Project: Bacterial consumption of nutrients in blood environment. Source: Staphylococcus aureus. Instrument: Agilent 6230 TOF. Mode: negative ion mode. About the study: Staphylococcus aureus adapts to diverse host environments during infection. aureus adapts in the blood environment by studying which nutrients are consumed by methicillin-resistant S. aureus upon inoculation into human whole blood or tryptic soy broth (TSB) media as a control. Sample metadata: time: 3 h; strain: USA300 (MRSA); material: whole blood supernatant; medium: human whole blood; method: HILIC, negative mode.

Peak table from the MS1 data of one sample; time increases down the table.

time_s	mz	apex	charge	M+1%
63	477.330	2.9e4	-	-
63	435.167	2.9e4	-	-
63	568.460	2.7e4	-	-
63	411.214	2.6e4	-	-
63	455.309	2.5e4	-	-
63	448.346	2.4e4	-	-
63	518.386	2.3e4	-	-
63	469.324	2.2e4	-	-
63	130.053	2.0e4	-	-
63	522.415	2.0e4	-	-
63	459.184	1.6e4	-	-
63	556.293	1.6e4	-	-
64	171.063	3.7e4	-	-
64	262.974	3.3e4	-	-
64	159.100	3.3e4	-	-
64	427.165	2.9e4	-	-
64	263.034	2.7e4	-	-
64	349.061	2.4e4	-	-
64	353.045	2.3e4	-	-
64	189.070	1.9e4	-	-
64	173.841	1.6e4	-	-
65	202.037	3.0e4	-	-
65	202.091	3.0e4	-	-
65	293.160	2.7e4	-	-
65	247.046	2.5e4	-	-
66	182.989	1.6e4	-	-
67	182.928	2.8e4	-	-
67	355.951	2.8e4	-	-
67	236.094	2.6e4	-	-
67	182.810	1.3e4	-	-
67	341.197	1.0e4	-	-
68	240.077	3.1e4	-	-
69	286.961	2.8e4	-	-
69	106.989	2.5e4	-	-
69	158.079	1.2e4	-	-
69	409.232	1.1e4	-	-
70	138.969	3.5e4	-	-
70	433.233	3.4e4	1	25
70	214.937	3.2e4	-	-
70	169.035	2.9e4	-	-
